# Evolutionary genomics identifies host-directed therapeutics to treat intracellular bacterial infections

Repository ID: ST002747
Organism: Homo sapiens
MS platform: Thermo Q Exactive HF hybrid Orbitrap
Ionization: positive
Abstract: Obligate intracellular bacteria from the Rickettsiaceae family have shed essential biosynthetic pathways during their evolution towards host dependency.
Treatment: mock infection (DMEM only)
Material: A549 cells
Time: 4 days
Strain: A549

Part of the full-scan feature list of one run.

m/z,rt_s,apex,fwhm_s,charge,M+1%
1479.061,280,2.6e6,3,1,81
810.600,280,2.5e6,4,-,-
1517.060,280,1.8e6,6,-,-
852.559,281,7.9e6,4,1,60
1498.086,281,3.1e6,6,-,-
313.273,281,2.5e6,5,-,-
1566.072,281,2.2e6,3,-,-
1468.036,281,5.5e6,3,1,82
301.798,281,3.5e6,3,-,-
835.533,281,2.2e6,4,1,82
731.641,281,1.9e6,3,-,-
1518.061,282,1.7e6,6,1,58
790.573,282,6.3e6,7,1,53
1499.086,282,1.6e6,8,-,-
819.573,282,1.5e6,8,-,-
1494.057,283,3.0e6,5,1,96
788.528,283,2.9e6,10,-,-
1506.081,283,2.4e6,7,1,65
597.487,283,1.4e6,2,-,-
1562.115,283,5.2e6,4,1,100
928.590,283,3.7e6,7,1,61
845.552,283,1.4e6,4,-,-
730.909,283,8.6e5,3,-,-
301.795,283,6.1e6,3,-,-
778.535,283,5.5e6,7,-,-
679.546,283,2.2e6,4,-,-
756.946,283,1.7e6,4,-,-
843.658,283,1.4e6,5,-,-
755.360,283,1.4e6,5,-,-
816.648,283,1.1e6,5,-,-
774.564,283,9.7e5,5,-,-
436.253,283,9.1e5,6,-,-
757.181,283,8.8e5,4,-,-
748.512,284,5.0e6,8,1,56
712.527,284,2.5e6,8,-,-
1525.103,284,2.0e6,7,-,-
547.472,284,2.0e6,9,-,-
888.563,284,1.9e6,4,-,-
348.201,284,1.8e6,18,-,-
720.496,284,1.7e6,3,-,-
729.560,284,1.1e6,5,-,-
857.674,284,1.9e6,4,-,-
1533.100,284,1.8e6,4,1,52
757.734,284,1.6e6,9,-,-
678.542,285,4.5e6,5,-,-
1444.040,285,3.6e6,4,1,79
814.606,285,2.4e6,11,1,57
779.539,285,2.4e6,8,-,-
691.498,285,8.8e5,4,-,-
1589.134,285,8.4e5,6,-,-
876.668,285,8.4e5,3,-,-
772.548,285,8.2e5,3,-,-
1024.677,285,8.5e6,4,1,62
692.579,285,3.0e6,3,-,-
1041.704,285,1.5e6,4,-,-
627.534,286,4.8e6,6,1,48
834.587,286,4.9e6,7,1,42
1531.093,286,4.7e6,5,1,98
871.569,286,3.1e6,4,1,57
888.598,286,2.3e6,3,1,69
916.590,286,1.9e6,6,1,51
728.522,286,1.8e6,5,1,49
802.602,286,1.3e6,3,-,-
797.529,286,1.2e6,3,-,-
735.573,286,1.0e6,4,-,-
726.542,286,9.3e5,4,-,-
691.575,286,4.4e6,4,-,-
1505.076,286,3.2e6,8,-,-
1420.072,286,2.2e6,5,1,78
728.558,286,2.2e6,6,-,-
761.589,286,1.3e6,6,-,-
789.528,286,1.2e6,5,-,-
1550.114,286,1.2e6,4,-,-
907.600,286,1.1e6,4,-,-
778.572,286,1.1e6,5,-,-
1516.106,286,9.6e5,3,-,-
329.005,286,7.4e5,3,-,-
764.558,287,6.8e6,5,1,48
662.511,287,4.1e6,4,1,35
1526.112,287,2.9e6,3,-,-
882.600,287,2.3e6,4,1,46
676.527,287,2.2e6,3,1,52
1493.077,287,2.1e6,3,-,-
1524.101,287,1.8e6,9,-,-
1520.091,287,1.7e6,4,-,-
1557.105,287,1.3e6,5,1,69
611.540,287,1.2e6,5,-,-
1552.118,287,8.7e5,3,-,-
838.631,287,8.2e5,2,-,-
1470.066,287,1.9e6,3,1,76
1408.072,287,1.5e6,3,1,94
798.528,287,1.2e6,5,-,-
776.587,287,1.1e6,2,-,-
1500.100,288,9.2e6,4,1,89
759.591,288,5.3e6,3,1,70
570.547,288,5.0e6,3,1,40
1446.089,288,3.2e6,8,-,-
1496.087,288,1.6e6,4,-,-
1464.088,288,1.5e6,2,-,-
804.551,288,1.1e6,3,-,-
794.571,288,1.0e7,7,1,43
1538.114,288,7.1e6,5,1,91
856.585,288,5.4e6,4,-,-
812.542,288,5.0e6,6,1,48
1436.071,288,3.2e6,3,-,-
746.513,288,3.2e6,3,1,42
774.528,288,3.0e6,5,-,-
734.569,288,2.1e6,3,-,-
1527.117,288,2.0e6,3,-,-
830.589,288,1.3e6,2,-,-
392.227,288,1.3e6,13,-,-
1473.106,288,2.6e6,3,-,-
1490.099,288,1.3e6,6,-,-
1441.074,289,2.2e6,3,-,-
1497.106,289,1.5e6,4,-,-
1421.104,289,9.0e6,3,1,91
1417.084,289,1.6e6,4,-,-
861.549,290,9.6e6,6,1,56
1564.118,290,9.3e6,5,1,107
857.587,290,2.4e6,3,-,-
726.506,290,1.5e6,2,-,-
928.592,290,5.8e6,5,1,58
725.554,290,5.3e6,6,1,51
702.497,290,4.3e6,4,-,-
703.931,291,6.6e6,4,-,-
818.589,291,5.3e6,8,1,58
703.239,291,9.2e6,3,1,46
1393.111,291,6.6e6,5,1,90
1462.127,291,4.9e6,3,-,-
703.871,291,3.5e6,4,-,-
756.595,291,2.2e6,3,-,-
720.516,291,2.1e6,5,-,-
351.529,291,1.8e6,2,-,-
301.788,291,8.3e6,2,-,-
1407.041,291,2.2e6,3,-,-
703.903,292,6.8e6,4,-,-
1447.118,292,1.0e7,5,1,97
1486.144,293,9.7e6,5,1,49
1590.131,293,5.3e6,4,1,92
1467.099,293,3.8e6,2,1,68
1419.124,293,4.4e6,5,1,72
774.528,294,3.4e6,2,-,-
676.528,294,2.5e6,3,-,-
1562.114,294,4.0e6,3,1,120
696.496,294,3.6e6,6,-,-
889.569,294,2.2e6,3,-,-
931.609,294,1.9e6,2,-,-
1593.095,295,5.5e6,3,-,-
664.491,295,4.9e6,6,1,43
1470.077,295,4.8e6,3,1,118
862.624,295,3.2e6,3,-,-
794.644,295,2.0e6,2,-,-
719.570,295,2.0e6,3,-,-
577.519,295,7.7e6,4,1,32
1543.075,295,5.8e6,2,1,65
707.887,295,3.4e6,3,-,-
690.508,295,3.2e6,7,-,-
1436.067,295,2.6e6,3,1,95
706.241,295,2.6e6,3,-,-
813.547,295,2.1e6,3,-,-
705.456,296,6.3e6,4,-,-
707.206,296,3.7e6,3,-,-
807.660,296,2.6e6,2,-,-
711.813,296,2.5e6,3,-,-
701.321,296,2.1e6,3,-,-
793.640,296,1.9e6,2,-,-
1426.078,296,1.8e6,2,-,-
728.520,296,7.7e6,3,1,58
1420.067,296,4.1e6,3,1,100
353.010,296,2.2e6,2,-,-
717.528,296,1.9e6,5,-,-
1446.085,296,1.9e6,3,1,94
1476.101,297,9.5e6,6,-,-
764.592,297,8.4e6,3,-,-
1396.071,297,5.8e6,3,1,80
1496.097,297,4.7e6,2,1,97
353.261,297,2.3e6,3,-,-
1526.118,297,1.8e6,2,-,-
1478.105,297,4.1e6,5,-,-
776.582,297,4.3e6,3,-,-
728.557,297,4.1e6,2,-,-
754.536,297,3.9e6,4,-,-
740.521,297,3.7e6,5,-,-
820.584,297,3.7e6,4,-,-
706.853,297,3.2e6,4,-,-
722.510,298,7.3e6,3,1,55
1564.130,298,6.6e6,4,-,-
864.566,298,2.7e6,2,-,-
369.351,299,4.6e6,6,-,-
1502.118,299,4.3e6,6,-,-
858.599,299,3.7e6,11,-,-
1565.135,299,7.3e6,3,-,-
732.239,299,5.2e6,5,-,-
727.049,299,3.2e6,5,-,-
738.121,299,3.1e6,5,-,-
752.557,299,2.4e6,4,-,-
732.190,299,9.5e6,7,1,49
732.903,299,9.2e6,5,-,-
1448.103,299,7.1e6,7,1,99
1477.102,299,6.6e6,6,-,-
733.679,300,1.0e7,6,1,45
790.608,300,5.5e6,4,1,65
1474.116,300,4.1e6,8,-,-
738.158,300,3.5e6,4,-,-
1503.121,300,3.3e6,4,-,-
731.410,300,7.9e6,4,1,74
366.018,300,5.2e6,4,2,36
366.268,300,4.5e6,4,-,-
366.032,300,4.2e6,4,2,55
754.535,300,4.2e6,4,-,-
366.283,300,3.9e6,3,-,-
628.538,301,8.7e6,6,1,27
732.432,301,3.4e6,4,-,-
733.900,301,3.4e6,6,-,-
888.570,302,1.0e7,6,-,-
732.653,302,8.6e6,6,-,-
863.562,302,4.9e6,7,-,-
819.656,302,2.5e6,6,-,-
833.676,302,3.4e6,3,-,-
1524.136,302,2.4e6,7,1,120
604.537,302,2.3e6,4,-,-
703.544,302,2.0e6,3,-,-
930.607,302,4.4e6,4,1,44
793.592,303,1.0e7,5,-,-
702.542,303,4.0e6,5,-,-
510.488,303,3.2e6,2,-,-
1475.124,304,3.3e6,6,-,-
918.605,304,2.3e6,3,-,-
1463.152,304,4.9e6,3,-,-
758.172,304,3.8e6,4,2,125
780.550,304,3.1e6,3,-,-
1508.095,304,3.0e6,9,-,-
777.546,304,1.5e6,3,-,-
758.948,305,4.9e6,5,-,-
1570.103,305,3.7e6,3,-,-
1480.072,305,5.1e6,6,-,-
714.543,305,3.2e6,7,1,69
1481.077,305,7.8e6,6,1,71
1438.138,305,5.3e6,4,-,-
1544.090,305,4.2e6,5,1,125
1454.055,306,9.3e6,4,-,-
732.215,306,4.4e6,6,-,-
833.676,306,2.3e6,3,-,-
776.541,306,2.3e6,3,-,-
372.534,306,1.8e6,6,-,-
372.785,306,1.7e6,6,-,-
664.490,306,2.9e6,6,-,-
366.281,306,1.5e6,3,-,-
1437.135,307,5.9e6,5,-,-
733.655,307,4.0e6,4,-,-
372.773,307,2.3e6,7,-,-
1520.084,307,1.0e7,10,-,-
1455.060,307,9.0e6,4,1,51
732.915,307,8.6e6,5,1,49
732.175,307,5.3e6,5,-,-
727.047,307,3.8e6,3,-,-
738.125,307,3.7e6,3,-,-
366.030,307,2.1e6,3,-,-
1472.077,308,3.7e6,4,1,82
738.158,308,2.4e6,3,-,-
892.591,309,1.0e7,5,1,59
1452.100,309,4.0e6,3,1,105
372.523,309,2.1e6,7,-,-
682.562,309,3.4e6,3,-,-
826.559,309,3.4e6,7,1,78
764.439,309,2.8e6,5,-,-
520.509,309,2.5e6,10,-,-
1499.106,309,4.8e6,3,-,-
1507.094,309,4.1e6,5,-,-
615.534,309,2.9e6,3,-,-
1506.093,309,2.6e6,3,-,-
1422.054,309,1.7e6,2,-,-
1549.117,310,7.9e6,4,1,34
759.752,310,6.6e6,5,1,40
875.564,310,2.2e6,3,-,-
536.503,310,3.8e6,4,-,-
454.462,310,2.4e6,4,-,-
756.554,310,2.3e6,5,-,-
780.550,311,5.2e6,5,-,-
759.948,311,3.2e6,8,-,-
758.903,311,3.1e6,2,-,-
518.493,311,3.0e6,4,-,-
759.181,311,2.6e6,7,-,-
379.026,311,2.2e6,3,-,-
1518.021,311,1.9e6,2,-,-
780.590,311,4.9e6,6,1,46
759.965,311,3.7e6,6,-,-
1462.120,311,3.7e6,4,1,88
702.543,311,3.0e6,4,-,-
859.691,311,2.6e6,8,1,61
752.730,311,2.4e6,5,-,-
379.039,311,2.0e6,2,-,-
379.277,311,1.9e6,2,-,-
379.290,311,1.8e6,2,-,-
1500.129,311,6.1e6,2,-,-
1572.116,311,2.8e6,4,-,-
752.770,311,2.7e6,5,-,-
845.673,311,2.2e6,2,-,-
1423.065,311,2.0e6,2,-,-
757.368,312,5.2e6,6,1,58
549.487,312,4.3e6,5,-,-
710.512,313,6.0e6,4,1,45
724.527,313,5.0e6,5,1,55
918.605,313,2.9e6,5,-,-
1573.123,313,2.6e6,5,1,85
783.323,313,2.1e6,4,-,-
786.634,313,2.0e6,5,-,-
1430.026,314,3.3e6,3,1,104
1422.082,314,3.2e6,4,-,-
1479.125,314,7.2e6,5,-,-
1480.035,314,3.6e6,3,1,101
1472.068,314,3.6e6,3,1,95
599.503,314,3.3e6,3,-,-
1528.052,314,3.1e6,3,-,-
1555.152,314,2.5e6,3,-,-
806.567,314,1.9e6,4,-,-
802.558,314,2.3e6,5,-,-
842.634,314,2.2e6,6,-,-
653.550,314,1.9e6,2,-,-
1533.109,314,1.7e6,2,-,-
707.541,314,1.6e6,2,-,-
354.284,314,1.0e6,3,-,-
1526.149,315,9.6e6,12,-,-
1456.037,315,5.0e6,6,1,96
1512.142,315,2.3e6,2,-,-
728.558,315,1.8e6,6,-,-
1486.078,315,1.4e6,2,-,-
1436.079,315,1.3e6,3,-,-
1576.168,315,9.5e6,4,1,82
575.503,315,6.5e6,4,-,-
1432.037,315,4.1e6,5,1,56
1480.127,315,2.6e6,4,-,-
785.832,315,2.5e6,5,-,-
1592.161,316,2.4e6,6,-,-
1506.047,316,2.3e6,2,1,114
1406.024,316,2.5e6,5,1,74
757.593,316,2.5e6,4,-,-
1559.127,316,1.3e6,3,-,-
1482.049,316,6.6e6,4,1,95
576.507,316,2.4e6,6,-,-
1512.174,317,4.9e6,2,-,-
1538.190,317,3.9e6,4,-,-
1508.126,317,3.4e6,3,1,87
1424.102,317,2.8e6,3,1,65
737.531,317,1.4e6,5,-,-
1408.111,318,7.0e6,4,1,88
863.564,318,7.0e6,5,1,72
301.798,318,5.3e6,11,-,-
1469.156,318,2.8e6,3,1,96
1579.078,318,2.3e6,5,1,113
550.491,318,1.3e6,2,-,-
1458.113,318,8.7e6,4,1,69
1462.120,318,6.2e6,6,1,110
882.597,318,5.6e6,5,-,-
1384.111,318,5.1e6,4,1,104
1537.189,318,4.9e6,5,-,-
1539.191,318,2.4e6,3,-,-
692.886,318,1.3e6,3,-,-
301.788,318,9.8e6,5,-,-
1445.164,318,4.4e6,3,1,81
736.527,318,3.4e6,5,-,-
625.519,318,3.3e6,4,1,64
808.629,318,2.0e6,6,-,-
1515.154,318,1.7e6,4,-,-
1438.120,319,8.3e6,4,1,111
1499.175,319,3.8e6,3,-,-
862.622,319,3.4e6,6,-,-
1574.135,319,2.1e6,2,-,-
1437.079,319,1.5e6,5,-,-
746.940,319,1.0e6,3,-,-
1492.130,319,6.3e6,4,1,74
1410.118,319,4.1e6,6,-,-
1512.111,320,5.8e6,3,1,98
1514.152,320,3.6e6,2,-,-
536.504,320,1.7e6,3,-,-
1514.051,320,7.0e6,3,1,132
1484.140,320,5.6e6,4,-,-
1506.082,321,9.1e6,3,1,104
1464.036,321,8.3e6,4,-,-
838.559,321,7.4e6,4,1,46
1494.088,321,6.8e6,3,1,101
1539.152,321,2.8e6,4,-,-
788.596,321,2.6e6,4,-,-
607.508,321,2.5e6,4,-,-
1411.124,321,2.3e6,4,-,-
785.672,321,2.0e6,3,-,-
608.512,321,1.9e6,3,-,-
1496.037,321,6.6e6,3,1,95
1560.130,321,2.5e6,4,-,-
1456.073,321,2.3e6,2,1,116
1465.145,322,6.8e6,6,-,-
1509.110,322,3.2e6,3,-,-
1562.077,322,1.4e6,2,1,136
1532.097,322,9.8e6,4,-,-
1465.040,322,7.2e6,4,-,-
1489.137,322,5.9e6,3,-,-
1556.165,322,4.9e6,7,-,-
1446.031,322,2.9e6,2,1,124
740.556,322,2.5e6,5,-,-
1482.083,322,4.9e6,6,1,114
